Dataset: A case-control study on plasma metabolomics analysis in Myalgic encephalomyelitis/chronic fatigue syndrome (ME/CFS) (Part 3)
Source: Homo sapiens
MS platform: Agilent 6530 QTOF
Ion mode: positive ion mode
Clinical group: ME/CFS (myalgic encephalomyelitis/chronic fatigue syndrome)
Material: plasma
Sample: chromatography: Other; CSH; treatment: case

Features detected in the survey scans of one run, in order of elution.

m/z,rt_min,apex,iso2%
165.112,9.22,2.6e3,-
230.138,9.24,3.8e3,-
799.702,9.24,3.1e3,-
544.927,9.24,2.6e3,-
228.106,9.25,3.8e3,-
752.567,9.25,2.8e3,-
454.228,9.27,2.8e3,-
988.832,9.27,2.4e3,-
411.184,9.27,2.4e3,-
1128.312,9.28,6.9e3,-
926.815,9.28,5.6e3,41
242.121,9.29,3.5e3,-
254.240,9.29,3.4e3,-
1129.313,9.30,9.4e3,65
892.737,9.30,8.0e3,-
912.793,9.30,6.5e3,25
381.284,9.31,3.2e3,-
778.656,9.31,2.6e3,-
256.817,9.31,2.4e3,-
256.820,9.33,3.7e3,-
910.776,9.33,3.1e3,-
924.791,9.33,2.8e3,-
159.032,9.33,2.7e3,-
254.824,9.33,2.4e3,-
976.834,9.33,2.3e3,-
545.932,9.33,2.2e3,-
938.814,9.34,8.1e3,-
953.833,9.34,4.5e3,-
551.925,9.34,3.1e3,-
323.196,9.34,2.6e3,-
198.860,9.34,2.5e3,-
940.820,9.34,2.4e3,-
918.753,9.35,1.0e4,-
252.227,9.35,4.3e3,-
281.163,9.35,3.2e3,-
303.306,9.35,3.2e3,-
450.354,9.35,2.6e3,-
874.694,9.35,2.3e3,-
136.071,9.35,2.2e3,-
195.122,9.36,5.2e3,-
258.818,9.36,2.5e3,-
151.097,9.36,2.3e3,-
873.697,9.37,2.9e3,-
165.117,9.37,2.3e3,-
197.177,9.38,8.8e3,-
206.091,9.38,4.0e3,-
254.241,9.38,2.9e3,-
178.119,9.38,2.6e3,-
214.090,9.38,2.5e3,-
978.846,9.39,9.9e3,35
939.818,9.39,6.4e3,-
559.949,9.39,4.6e3,-
258.099,9.39,3.3e3,-
205.187,9.39,2.6e3,-
952.826,9.40,8.8e3,-
187.060,9.40,7.9e3,-
899.712,9.40,5.8e3,-
908.736,9.40,5.7e3,-
936.791,9.40,4.8e3,-
913.784,9.40,3.8e3,-
885.673,9.40,3.1e3,-
167.151,9.40,2.7e3,-
863.692,9.41,5.3e3,-
238.211,9.41,4.1e3,-
242.123,9.41,3.2e3,-
592.948,9.41,2.4e3,-
923.766,9.41,4.4e3,-
228.105,9.41,4.3e3,-
199.173,9.41,3.5e3,-
907.730,9.42,7.4e3,-
778.636,9.42,2.7e3,-
944.769,9.43,1.0e4,-
864.697,9.43,5.0e3,-
150.026,9.43,2.7e3,-
520.885,9.44,3.3e3,-
136.069,9.44,3.0e3,-
254.822,9.44,2.6e3,-
924.778,9.44,2.4e3,-
740.679,9.45,4.1e3,-
381.284,9.45,2.4e3,-
275.272,9.46,2.4e3,-
968.779,9.46,2.4e3,-
480.396,9.46,3.2e3,-
810.753,9.46,2.5e3,-
824.769,9.46,2.4e3,-
924.018,9.47,2.5e3,-
151.093,9.47,2.2e3,-
242.226,9.48,4.8e3,-
413.270,9.48,3.1e3,-
159.028,9.48,2.8e3,-
450.358,9.48,2.2e3,-
352.107,9.49,3.0e3,-
200.075,9.49,2.3e3,-
836.769,9.50,6.7e3,-
850.785,9.50,5.0e3,-
275.278,9.50,2.7e3,-
544.922,9.50,2.5e3,-
856.738,9.51,4.5e3,-
194.120,9.52,3.7e3,-
219.205,9.52,2.3e3,-
136.066,9.53,3.4e3,-
877.803,9.54,6.7e3,-
532.901,9.54,5.0e3,-
843.718,9.54,2.6e3,-
752.559,9.55,3.1e3,-
551.927,9.56,4.2e3,-
907.760,9.56,2.3e3,-
138.126,9.56,4.2e3,-
206.092,9.56,3.4e3,-
140.903,9.56,2.7e3,-
794.713,9.57,6.7e3,-
860.767,9.57,6.1e3,-
797.664,9.57,3.9e3,-
848.763,9.57,3.8e3,-
882.753,9.57,3.7e3,50
857.738,9.57,3.0e3,-
283.262,9.57,2.7e3,-
778.630,9.58,2.9e3,-
834.751,9.58,2.8e3,-
662.586,9.58,2.8e3,-
823.678,9.59,9.3e3,-
874.783,9.59,7.2e3,-
949.784,9.59,2.6e3,-
214.091,9.59,2.3e3,-
821.732,9.61,4.9e3,-
861.770,9.61,3.9e3,-
368.272,9.61,3.6e3,-
533.906,9.61,3.5e3,-
548.926,9.61,3.1e3,-
825.686,9.61,3.0e3,-
976.832,9.61,2.3e3,-
545.930,9.61,2.2e3,-
175.216,9.62,2.3e3,-
238.211,9.63,3.6e3,-
254.242,9.63,3.3e3,-
551.932,9.63,3.2e3,-
1006.860,9.63,2.3e3,-
1204.331,9.64,6.6e3,-
925.731,9.64,3.8e3,-
300.285,9.64,3.6e3,-
159.033,9.64,2.4e3,-
977.834,9.64,2.2e3,-
850.699,9.65,9.2e3,-
900.794,9.65,8.9e3,-
1202.332,9.65,5.6e3,-
209.239,9.65,2.2e3,-
275.276,9.66,3.4e3,-
886.782,9.66,8.3e3,-
1203.334,9.66,7.0e3,-
1205.331,9.66,4.5e3,-
882.759,9.66,2.9e3,-
970.785,9.67,4.5e3,-
899.742,9.67,4.1e3,-
283.263,9.67,3.3e3,-
851.708,9.67,3.0e3,-
957.844,9.67,2.3e3,-
901.800,9.68,6.1e3,-
300.289,9.68,3.4e3,-
256.819,9.69,3.8e3,-
199.172,9.69,3.2e3,-
764.576,9.70,9.4e3,-
230.141,9.70,3.7e3,-
200.074,9.70,2.6e3,-
752.563,9.71,3.2e3,-
136.066,9.71,2.8e3,-
178.122,9.71,2.6e3,-
744.663,9.71,9.8e3,-
730.649,9.71,8.3e3,-
165.112,9.71,2.9e3,-
214.088,9.71,2.6e3,-
716.619,9.72,6.5e3,-
731.651,9.72,6.3e3,-
709.528,9.72,3.3e3,-
780.702,9.72,2.3e3,-
144.174,9.73,1.0e4,-
715.613,9.73,8.6e3,-
809.756,9.73,3.6e3,-
269.249,9.74,3.3e3,-
891.688,9.74,3.0e3,-
745.671,9.75,5.0e3,-
195.122,9.75,4.7e3,-
957.854,9.75,4.0e3,-
150.026,9.75,2.3e3,-
938.812,9.75,9.5e3,-
874.761,9.75,4.1e3,-
882.752,9.75,2.5e3,-
205.188,9.75,2.5e3,-
903.753,9.76,5.2e3,-
889.785,9.76,4.0e3,-
983.876,9.76,2.9e3,-
281.164,9.76,2.8e3,-
671.576,9.76,2.6e3,-
544.925,9.76,2.5e3,-
368.423,9.76,2.3e3,-
166.101,9.76,2.2e3,-
806.724,9.77,4.5e3,-
352.248,9.77,4.2e3,-
877.735,9.78,4.2e3,-
958.844,9.78,2.5e3,-
911.785,9.78,2.4e3,-
